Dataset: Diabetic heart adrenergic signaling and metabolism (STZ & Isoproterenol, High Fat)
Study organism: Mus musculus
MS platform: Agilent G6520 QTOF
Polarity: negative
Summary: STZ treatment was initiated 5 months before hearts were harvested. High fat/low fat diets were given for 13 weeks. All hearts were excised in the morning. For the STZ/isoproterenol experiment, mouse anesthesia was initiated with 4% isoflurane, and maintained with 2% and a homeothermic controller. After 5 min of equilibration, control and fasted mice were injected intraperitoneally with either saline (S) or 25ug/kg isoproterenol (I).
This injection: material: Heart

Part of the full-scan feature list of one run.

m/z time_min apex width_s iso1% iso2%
235.908 19.89 1.2e3 31 - -
504.283 19.89 1.0e3 13 - -
546.291 19.89 6.9e2 27 - -
112.929 19.90 9.9e2 13 - -
338.879 19.90 9.0e2 26 - -
529.266 19.90 8.3e2 51 - -
330.905 19.92 1.1e3 21 - -
607.356 19.92 7.4e2 7 - -
491.243 19.94 1.3e3 95 - -
365.210 19.94 9.4e2 56 - -
365.872 19.95 1.1e3 84 - -
464.252 19.95 9.0e2 50 - -
174.049 19.99 1.1e3 49 - -
505.261 19.99 1.0e3 9 - -
177.023 19.99 7.8e2 14 - -
339.017 20.00 1.2e3 38 - -
603.935 20.00 8.5e2 30 - -
532.287 20.00 8.5e2 6 - -
367.868 20.00 6.8e2 56 - -
260.905 20.02 9.6e2 14 - -
499.255 20.02 8.8e2 23 - -
991.912 20.04 7.3e2 86 - -
486.239 20.04 7.1e2 22 - -
333.160 20.04 7.0e2 16 - -
314.888 20.05 1.1e3 10 - -
475.279 20.05 9.4e2 9 - -
230.904 20.05 8.8e2 22 - -
472.229 20.05 7.0e2 40 - -
250.962 20.07 8.4e2 7 - -
432.243 20.09 9.1e2 25 - -
275.087 20.09 8.3e2 8 - -
416.249 20.10 1.2e3 137 - -
276.918 20.10 7.1e2 5 - -
607.351 20.12 7.9e2 35 - -
177.030 20.12 7.6e2 13 - -
335.885 20.14 1.3e3 62 - -
530.297 20.14 1.1e3 64 - -
253.004 20.14 8.9e2 31 - -
465.234 20.14 8.8e2 23 - -
1009.965 20.14 7.2e2 58 - -
255.218 20.15 9.1e2 63 - -
211.919 20.15 9.0e2 129 - -
276.205 20.15 7.8e2 17 - -
321.179 20.15 7.4e2 16 - -
278.138 20.17 1.1e3 60 - -
250.969 20.17 9.6e2 10 - -
448.253 20.19 9.1e2 9 - -
529.263 20.19 7.7e2 9 - -
531.263 20.20 7.2e2 15 - -
338.879 20.22 8.9e2 16 - -
513.268 20.22 8.4e2 39 - -
673.328 20.22 8.0e2 27 - -
398.843 20.22 7.7e2 48 - -
450.290 20.24 1.3e3 42 - -
249.025 20.24 9.9e2 57 - -
617.320 20.24 9.2e2 62 - -
517.260 20.24 9.1e2 34 - -
333.162 20.24 7.2e2 15 - -
212.917 20.24 6.9e2 37 - -
635.330 20.25 1.2e3 91 - -
444.222 20.25 1.1e3 33 - -
432.246 20.25 9.9e2 42 - -
256.944 20.25 8.0e2 19 - -
347.075 20.25 7.4e2 20 - -
958.187 20.29 6.9e2 13 - -
138.928 20.30 7.8e2 15 - -
318.871 20.32 8.7e2 24 - -
196.982 20.32 7.8e2 27 - -
591.310 20.32 6.9e2 10 - -
116.949 20.34 1.2e3 6 - -
419.257 20.34 6.8e2 9 - -
490.266 20.35 1.0e3 7 - -
474.823 20.35 6.7e2 40 - -
474.232 20.37 6.9e2 7 - -
691.947 20.39 8.4e2 59 - -
141.004 20.39 7.1e2 27 - -
330.906 20.40 9.5e2 21 - -
138.928 20.40 9.4e2 7 - -
253.006 20.40 8.6e2 7 - -
440.854 20.40 8.5e2 18 - -
255.218 20.40 8.2e2 16 - -
176.911 20.40 7.6e2 7 - -
476.305 20.42 1.2e3 6 - -
365.869 20.42 1.1e3 11 - -
250.965 20.43 1.0e3 24 - -
270.885 20.45 9.4e2 6 - -
196.981 20.45 8.0e2 6 - -
492.302 20.45 6.7e2 6 - -
418.216 20.47 9.8e2 31 - -
177.029 20.47 7.7e2 9 - -
617.319 20.47 7.4e2 34 - -
582.346 20.48 6.7e2 31 - -
195.896 20.50 1.1e3 6 - -
339.019 20.50 8.9e2 14 - -
451.283 20.50 7.2e2 19 - -
138.930 20.52 1.0e3 30 - -
211.068 20.53 7.3e2 6 - -
513.264 20.57 7.6e2 6 - -
289.049 20.58 8.5e2 9 - -
98.945 20.58 7.2e2 40 - -
208.059 20.58 6.9e2 40 - -
195.020 20.60 8.7e2 33 - -
208.057 20.60 8.0e2 36 - -
318.131 20.60 7.7e2 28 - -
444.224 20.62 7.9e2 10 - -
313.892 20.63 8.8e2 21 - -
371.850 20.63 6.8e2 6 - -
603.935 20.63 6.8e2 37 - -
409.255 20.65 6.7e2 13 - -
459.285 20.67 1.1e3 34 - -
260.907 20.67 9.0e2 40 - -
327.001 20.67 8.5e2 41 - -
216.900 20.68 9.5e2 7 - -
339.018 20.68 8.8e2 8 - -
249.023 20.68 8.5e2 14 - -
260.903 20.70 1.0e3 13 - -
404.211 20.72 7.5e2 43 - -
486.237 20.72 7.3e2 12 - -
490.267 20.73 9.7e2 18 - -
304.155 20.73 6.9e2 12 - -
380.889 20.73 6.9e2 10 - -
235.909 20.77 1.1e3 59 - -
505.258 20.77 9.4e2 18 - -
216.904 20.77 7.6e2 23 - -
141.007 20.77 7.2e2 24 - -
464.254 20.77 6.8e2 44 - -
501.245 20.80 1.2e3 35 - -
283.249 20.80 9.6e2 34 - -
211.066 20.82 8.7e2 30 - -
339.016 20.83 8.9e2 33 - -
380.884 20.83 8.6e2 37 - -
397.847 20.83 7.7e2 14 - -
637.321 20.83 6.8e2 24 - -
276.919 20.85 1.0e3 14 - -
513.272 20.85 7.6e2 14 - -
346.860 20.88 7.9e2 41 - -
120.028 20.92 7.8e2 56 - -
215.901 20.92 7.2e2 50 - -
278.138 20.93 9.1e2 62 - -
255.219 20.93 8.7e2 16 - -
419.255 20.95 8.7e2 8 - -
504.273 20.95 8.5e2 16 - -
448.249 20.97 9.3e2 68 - -
250.963 20.97 7.7e2 11 - -
212.916 20.97 7.6e2 30 - -
517.254 20.97 7.6e2 29 - -
134.962 20.97 6.7e2 54 - -
418.209 20.98 9.0e2 7 - -
327.004 20.98 8.6e2 10 - -
490.265 21.00 1.1e3 13 - -
318.869 21.00 1.0e3 24 - -
216.903 21.00 8.4e2 25 - -
330.900 21.02 1.0e3 8 - -
313.891 21.02 8.2e2 37 - -
188.928 21.03 8.7e2 61 - -
283.246 21.03 7.2e2 11 - -
270.888 21.05 1.1e3 7 - -
515.261 21.05 1.1e3 55 - -
253.003 21.05 8.5e2 23 - -
365.207 21.05 7.8e2 27 - -
418.219 21.05 7.7e2 33 - -
146.018 21.05 7.3e2 108 - -
248.960 21.05 6.7e2 12 - -
459.285 21.08 9.8e2 39 - -
250.965 21.08 8.3e2 34 - -
607.352 21.13 7.9e2 32 - -
446.227 21.13 7.0e2 14 - -
465.232 21.16 9.3e2 10 - -
274.038 21.18 7.4e2 24 - -
276.917 21.20 7.1e2 8 - -
474.817 21.20 7.0e2 7 - -
419.235 21.23 7.5e2 8 - -
176.969 21.23 7.3e2 26 - -
501.246 21.25 8.9e2 9 - -
176.914 21.25 8.0e2 10 - -
255.217 21.25 7.3e2 25 - -
211.065 21.25 7.3e2 44 - -
476.306 21.30 9.1e2 13 - -
347.192 21.30 8.2e2 66 - -
260.906 21.31 1.1e3 36 - -
505.258 21.31 8.5e2 22 - -
270.894 21.33 9.3e2 11 - -
398.842 21.33 8.6e2 54 - -
450.294 21.33 8.6e2 14 - -
395.847 21.33 8.4e2 22 - -
189.028 21.35 7.6e2 8 - -
637.321 21.35 6.7e2 11 - -
361.170 21.36 6.9e2 38 - -
314.889 21.38 1.2e3 80 - -
275.088 21.38 1.0e3 20 - -
276.917 21.38 9.2e2 8 - -
235.908 21.40 9.0e2 22 - -
275.864 21.40 7.1e2 6 - -
273.871 21.40 6.7e2 8 - -
491.241 21.41 9.7e2 25 - -
517.256 21.41 6.9e2 13 - -
501.243 21.43 1.1e3 65 - -
504.274 21.43 8.7e2 23 - -
465.235 21.43 7.3e2 13 - -
177.029 21.45 8.2e2 18 - -
